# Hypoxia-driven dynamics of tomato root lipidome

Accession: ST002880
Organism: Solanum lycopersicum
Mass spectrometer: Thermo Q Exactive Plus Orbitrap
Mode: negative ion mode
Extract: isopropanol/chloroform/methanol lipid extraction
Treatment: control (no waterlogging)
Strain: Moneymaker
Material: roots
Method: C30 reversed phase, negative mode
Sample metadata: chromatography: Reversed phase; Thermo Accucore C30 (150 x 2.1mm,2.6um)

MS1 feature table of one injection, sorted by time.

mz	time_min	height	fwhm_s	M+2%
223.028	28.88	9.6e4	10	-
146.923	28.88	7.8e4	29	-
129.975	28.96	1.0e5	123	-
138.019	28.99	3.7e5	193	-
284.867	28.99	3.6e5	513	-
112.998	29.05	7.4e4	19	-
292.868	29.13	2.6e5	107	-
255.876	29.13	8.6e4	89	-
935.800	29.15	8.7e4	8	-
146.965	29.18	2.0e5	143	-
112.944	29.18	1.4e5	15	-
481.463	29.37	1.1e5	70	-
288.865	29.40	4.2e5	464	-
289.866	29.40	2.6e5	402	-
178.044	29.40	1.1e5	216	-
100.932	29.42	3.7e5	78	-
112.981	29.42	2.0e5	41	-
258.876	29.45	1.3e5	89	-
287.866	29.48	4.1e5	501	-
467.447	29.48	1.0e5	75	-
286.865	29.50	2.4e5	404	-
182.861	29.50	2.1e5	105	-
453.432	29.50	1.1e5	65	-
495.479	29.50	7.8e4	75	-
182.856	29.53	1.6e5	91	-
425.400	29.53	9.3e4	88	-
509.494	29.53	8.5e4	86	-
214.851	29.56	6.6e5	118	-
174.860	29.56	3.4e5	115	-
211.850	29.59	5.5e5	105	-
176.858	29.59	2.5e5	114	-
112.980	29.59	1.7e5	58	-
177.859	29.67	3.4e5	114	-
208.848	29.72	8.1e5	105	-
214.846	29.72	5.4e5	115	-
180.859	29.72	4.9e5	105	-
178.858	29.72	3.7e5	94	-
179.859	29.72	2.0e5	105	-
500.202	29.72	1.1e5	123	-
213.847	29.75	2.3e5	89	-
211.846	29.75	1.6e5	112	-
112.945	29.75	1.4e5	41	-
290.866	29.77	5.8e5	566	-
179.856	29.80	1.0e5	83	-
180.855	29.94	1.1e5	105	-
181.856	29.94	8.1e4	73	-
216.848	29.96	2.5e5	92	-
184.858	29.96	7.5e4	102	-
359.190	30.05	2.7e5	100	-
112.981	30.07	1.3e5	23	-
113.024	30.15	8.3e4	13	-
395.166	30.23	8.1e4	13	-
295.182	30.29	8.0e4	29	-
132.922	30.34	3.8e5	50	-
361.187	30.34	9.0e4	39	-
112.946	30.37	1.2e5	15	-
103.975	30.37	8.8e4	79	-
144.027	30.40	2.4e5	177	-
163.869	30.40	2.3e5	8	-
165.866	30.40	1.4e5	8	-
205.839	30.40	1.1e5	10	-
112.980	30.45	1.6e5	29	-
201.801	30.50	4.9e5	134	-
112.946	30.53	1.2e5	8	-
160.841	30.56	1.8e5	151	-
552.202	30.64	5.7e5	11	-
186.887	30.64	1.8e5	10	-
473.183	30.64	1.7e5	57	38
127.036	30.64	1.7e5	8	-
192.890	30.64	1.5e5	8	-
248.849	30.64	1.0e5	6	-
185.831	30.64	8.2e4	15	-
183.834	30.67	7.1e5	16	-
264.935	30.67	6.6e5	10	-
219.878	30.67	5.6e5	8	-
190.888	30.67	4.0e5	8	-
257.819	30.67	3.6e5	8	-
221.878	30.67	3.5e5	8	-
255.822	30.67	3.3e5	8	-
170.943	30.67	3.2e5	62	-
218.877	30.67	3.2e5	8	-
232.986	30.67	2.5e5	359	-
163.869	30.67	2.2e5	8	-
259.816	30.67	1.7e5	8	-
165.866	30.67	1.6e5	6	-
293.049	30.67	1.5e5	8	-
207.836	30.67	1.5e5	8	-
174.828	30.67	1.5e5	8	-
187.941	30.67	1.3e5	50	-
177.844	30.67	1.3e5	24	-
172.940	30.67	1.1e5	26	-
196.946	30.67	7.5e4	8	-
299.919	30.80	5.9e5	540	-
162.838	30.80	1.9e5	144	-
112.981	30.80	1.7e5	8	-
112.980	30.80	1.6e5	15	-
255.822	30.91	2.7e5	8	-
205.839	30.91	1.5e5	8	-
259.854	30.94	9.0e4	100	-
271.016	31.04	8.1e5	568	-
112.980	31.04	2.0e5	24	-
257.857	31.04	1.6e5	91	-
193.815	31.07	2.5e5	134	-
220.814	31.07	2.4e5	148	-
196.811	31.07	1.0e5	110	-
218.817	31.10	2.3e5	144	-
198.808	31.12	1.4e5	99	-
311.169	31.12	7.4e4	172	-
367.907	31.18	1.7e5	419	-
113.024	31.18	1.4e5	21	-
112.946	31.23	1.4e5	21	-
165.018	31.29	1.1e5	573	-
256.875	31.29	9.8e4	217	-
112.945	31.37	1.6e5	26	-
222.811	31.37	8.7e4	107	-
275.824	31.40	4.9e5	148	-
112.980	31.40	1.9e5	37	-
327.055	31.40	1.5e5	140	-
273.827	31.42	4.8e5	148	-
495.479	31.45	9.1e4	123	-
467.447	31.48	1.1e5	265	-
509.494	31.48	8.8e4	198	-
132.922	31.50	4.2e5	19	-
277.821	31.50	1.6e5	146	-
112.946	31.56	1.7e5	19	-
415.224	31.66	8.0e5	448	-
112.980	31.72	2.2e5	39	-
397.369	31.72	8.6e4	89	-
112.998	31.72	7.5e4	52	-
416.228	31.75	2.1e5	448	-
425.400	31.75	9.6e4	235	-
395.166	31.75	7.5e4	47	-
132.922	31.83	4.2e5	18	-
481.463	31.94	1.2e5	196	-
112.945	31.96	1.7e5	24	-
176.912	31.99	1.1e5	6	-
453.432	32.02	1.1e5	261	-
112.980	32.04	2.2e5	28	-
113.023	32.07	2.5e5	13	-
361.187	32.21	9.8e4	422	-
112.980	32.23	2.4e5	37	-
439.416	32.29	1.1e5	190	-
162.019	32.31	1.4e5	769	-
242.082	32.42	9.4e4	463	-
178.044	32.48	9.2e4	143	-
138.018	32.50	4.9e5	558	-
163.112	32.53	8.2e4	445	-
112.946	32.61	2.1e5	34	-
112.998	32.64	7.9e4	28	-
132.922	32.67	4.6e5	50	-
384.263	32.67	3.6e5	461	-
112.980	32.69	2.8e5	45	-
239.067	32.69	1.3e5	594	-
113.023	32.72	2.7e5	11	-
427.285	32.72	7.6e4	57	-
128.034	32.72	7.5e4	699	-
341.240	32.80	2.0e5	446	-
112.945	32.86	2.3e5	23	-
194.082	32.94	3.8e5	594	-
112.980	32.94	2.5e5	24	-
113.023	32.99	2.4e5	13	-
112.981	33.21	2.7e5	26	-
239.129	33.21	9.2e4	382	-
158.892	33.21	7.9e4	23	-
113.022	33.34	2.2e5	15	-
112.980	33.37	2.6e5	31	-
145.086	33.48	1.5e5	573	-
354.216	33.48	8.8e4	406	-
556.501	33.48	7.7e4	398	-
513.451	33.59	8.4e4	54	-
113.024	33.64	2.4e5	7	-
611.561	33.64	9.8e4	398	-
158.892	33.67	1.0e5	7	-
132.922	33.69	5.1e5	62	-
112.980	33.69	2.9e5	29	-
139.006	33.69	8.1e4	464	-
176.912	33.72	8.2e4	6	-
353.212	33.75	2.8e5	706	-
112.946	33.75	2.5e5	54	-
583.530	33.78	1.3e5	398	-
368.962	33.91	9.9e4	258	-
113.023	33.94	3.2e5	15	-
152.034	33.94	1.7e5	594	-
132.922	33.97	5.1e5	15	-
112.980	33.97	3.0e5	26	-
112.945	34.05	2.4e5	15	-
112.981	34.07	2.7e5	28	-
158.892	34.10	8.6e4	8	-
113.023	34.21	2.8e5	29	-
527.467	34.26	2.3e5	409	-
132.922	34.29	4.9e5	11	-
112.946	34.32	2.4e5	23	-
100.932	34.34	4.1e5	10	-
112.980	34.48	3.4e5	31	-
121.028	34.48	2.8e5	535	-
113.024	34.67	1.9e5	29	-
132.922	34.72	4.9e5	78	-
112.981	34.72	2.9e5	42	-
103.039	34.72	2.5e5	1045	-
112.946	34.75	2.7e5	29	-
144.066	34.83	1.6e5	829	-
119.106	34.83	1.3e5	518	-
112.998	34.83	8.0e4	57	-
112.980	34.86	3.1e5	28	-
102.955	34.94	8.5e4	222	-
100.932	34.97	4.0e5	120	-
158.892	35.02	9.5e4	18	-
355.074	35.05	7.9e4	302	-
413.897	35.10	9.5e4	380	-
112.989	35.16	2.1e5	76	-
112.946	35.24	2.4e5	19	-
113.024	35.24	1.6e5	7	-
158.892	35.26	1.1e5	18	-
205.839	35.29	1.4e5	385	-
113.023	35.32	3.2e5	24	-
555.498	35.40	1.7e5	404	-
112.980	35.48	3.3e5	57	-
207.836	35.51	1.5e5	365	-
182.988	35.56	8.9e4	451	-
112.945	35.67	2.7e5	10	-
227.982	35.67	1.3e5	479	-
158.892	35.67	1.1e5	18	-
113.023	35.83	2.8e5	21	-
112.980	35.86	3.1e5	50	-
132.922	35.89	4.8e5	6	-
112.944	35.94	2.2e5	11	-
158.892	35.99	8.2e4	7	-
215.009	36.02	1.1e5	399	-
112.945	36.05	2.6e5	13	-
407.169	36.05	2.2e5	390	-
127.039	36.10	7.4e4	390	-
158.892	36.18	9.7e4	23	-
132.922	36.21	4.7e5	19	-
113.022	36.29	2.4e5	8	-
112.946	36.32	2.6e5	16	-
112.998	36.37	8.1e4	15	-
112.980	36.43	3.1e5	60	-
132.922	36.45	4.5e5	16	-
113.023	36.45	3.0e5	11	-
112.944	36.45	2.0e5	7	-
528.470	36.45	8.8e4	378	-
313.239	36.45	8.5e4	821	-
112.944	36.62	2.3e5	11	-
112.980	36.67	3.1e5	34	-
520.910	36.70	1.1e5	284	-
112.997	36.73	7.3e4	11	-
384.935	36.78	6.0e5	398	-
438.209	36.78	2.4e5	344	-
113.023	36.83	3.3e5	23	-
124.990	36.86	1.4e5	620	-
131.070	36.86	1.3e5	461	-
158.892	36.94	8.8e4	19	-
112.980	37.13	3.0e5	41	-
112.945	37.16	2.9e5	24	-
112.988	37.19	3.4e5	383	-
112.981	37.21	3.3e5	15	-
176.912	37.27	1.1e5	11	-
158.892	37.29	1.0e5	34	-
598.191	37.29	7.7e4	253	-
112.946	37.32	2.7e5	15	-
113.024	37.35	2.1e5	11	-
132.922	37.38	4.7e5	47	-
113.023	37.51	3.3e5	21	-
483.212	37.54	1.3e5	315	-
207.139	37.56	3.3e5	464	-
112.980	37.62	3.3e5	68	-
113.024	37.81	1.3e5	8	-
112.998	37.81	7.5e4	23	-
158.892	37.84	1.1e5	21	-
553.205	37.86	9.7e4	231	-
112.945	37.92	2.8e5	26	-
597.189	37.97	1.9e5	309	-
112.991	37.97	8.6e4	101	-
499.436	38.08	1.6e5	401	-
113.023	38.19	3.1e5	11	-
112.946	38.27	2.8e5	28	-
112.997	38.30	8.2e4	29	-
249.978	38.35	3.9e5	490	-
232.930	38.38	4.1e5	10	-
202.939	38.38	3.4e5	55	-
112.981	38.38	3.3e5	23	-
303.914	38.38	1.0e5	6	-
100.945	38.38	8.6e4	60	-
233.930	38.40	8.2e5	8	-
234.929	38.40	7.6e5	8	-
230.931	38.40	6.4e5	10	-
238.932	38.40	5.8e5	8	-
204.940	38.40	4.9e5	57	-
235.931	38.40	4.2e5	8	-
113.925	38.40	3.1e5	5	-
201.940	38.40	3.1e5	16	-
198.941	38.40	2.8e5	112	-
114.988	38.40	2.8e5	304	-
452.923	38.40	2.3e5	6	-
332.922	38.40	2.3e5	6	-
203.940	38.40	2.0e5	15	-
206.942	38.40	1.9e5	18	-
158.892	38.40	1.7e5	19	-
200.940	38.40	1.7e5	123	-
127.036	38.40	1.5e5	8	-
196.946	38.40	1.4e5	6	-
157.011	38.40	1.1e5	8	-
130.956	38.40	8.4e4	10	-
178.888	38.40	8.3e4	19	-
100.924	38.43	3.4e5	6	-
113.024	38.43	3.2e5	29	-
195.991	38.43	2.7e5	6	-
260.916	38.43	2.4e5	11	-
164.947	38.43	9.3e4	10	-
329.902	38.43	7.5e4	10	-
158.977	38.46	3.7e5	29	-
157.900	38.46	3.3e5	8	-
176.912	38.46	1.9e5	16	-
125.928	38.46	1.2e5	6	-
173.895	38.46	7.8e4	10	-
101.932	38.48	7.8e5	42	-
228.905	38.48	4.5e5	10	-
312.836	38.48	4.5e5	8	-
146.921	38.48	3.2e5	19	-
280.898	38.48	2.3e5	6	-
328.810	38.48	1.8e5	8	-
328.831	38.48	1.2e5	5	-
326.888	38.48	1.0e5	6	-
226.962	38.48	7.8e4	11	-
221.878	38.51	7.9e5	22	-
218.877	38.51	7.5e5	24	-
188.887	38.51	5.4e5	22	-
162.892	38.51	5.0e5	34	-
156.894	38.51	4.0e5	29	-
160.892	38.51	3.9e5	30	-
192.890	38.51	3.2e5	18	-
242.906	38.51	3.0e5	13	-
134.921	38.51	2.6e5	8	-
101.923	38.51	2.4e5	45	-
115.915	38.51	1.8e5	14	-
116.924	38.51	1.6e5	54	-
160.990	38.51	1.4e5	14	-
275.896	38.51	1.3e5	11	-
116.969	38.51	1.1e5	27	-
146.897	38.51	9.7e4	21	-
161.885	38.51	9.0e4	19	-
288.865	38.51	8.8e4	10	-
144.897	38.51	8.2e4	16	-
190.888	38.54	7.8e5	21	-
334.855	38.54	6.1e5	13	-
333.856	38.54	5.9e5	14	-
330.857	38.54	5.2e5	13	-
187.888	38.54	5.2e5	22	-
184.889	38.54	4.8e5	19	-
335.856	38.54	4.8e5	13	-
274.896	38.54	4.7e5	14	-
332.855	38.54	3.9e5	13	-
159.893	38.54	3.4e5	37	-
189.888	38.54	3.1e5	22	-
186.887	38.54	3.1e5	21	-
161.893	38.54	2.3e5	26	-
246.824	38.54	2.0e5	13	-
128.927	38.54	1.9e5	24	-
244.823	38.54	1.2e5	14	-
160.978	38.54	1.1e5	10	-
248.826	38.54	1.1e5	13	-
161.918	38.54	1.0e5	24	-
290.866	38.54	1.0e5	11	-
140.899	38.54	8.0e4	19	-
415.881	38.54	7.5e4	16	-
134.893	38.56	8.0e5	18	-
130.928	38.56	4.5e5	75	-
232.044	38.56	4.5e5	14	-
131.914	38.56	4.2e5	128	-
261.914	38.56	1.6e5	19	-
235.085	38.56	1.5e5	13	-
240.825	38.56	1.1e5	13	-
116.887	38.56	1.1e5	19	-
243.824	38.56	1.0e5	16	-
206.850	38.56	9.0e4	11	-
164.895	38.59	2.1e5	30	-
196.878	38.59	1.2e5	21	-
194.883	38.59	1.0e5	26	-
150.888	38.59	8.2e4	24	-
210.848	38.59	8.0e4	18	-
191.883	38.59	7.4e4	22	-
194.878	38.59	7.4e4	27	-
212.849	38.62	8.8e4	18	-
144.867	38.62	8.7e4	18	-
116.886	38.64	1.2e5	50	-
115.880	38.70	1.5e5	8	-
362.876	38.70	1.4e5	43	-
144.916	38.70	1.2e5	22	-
147.920	38.80	4.1e5	22	-
193.931	38.83	9.9e4	29	-
100.925	38.86	5.2e5	6	-
115.878	38.88	1.5e5	34	-
193.931	38.99	1.2e5	32	-
115.915	39.02	1.7e5	43	-
144.916	39.02	1.2e5	100	-
158.892	39.02	9.0e4	37	-
206.883	39.02	8.3e4	59	-
146.922	39.10	7.7e5	73	-
134.921	39.15	2.2e5	42	-
100.925	39.18	5.1e5	37	-
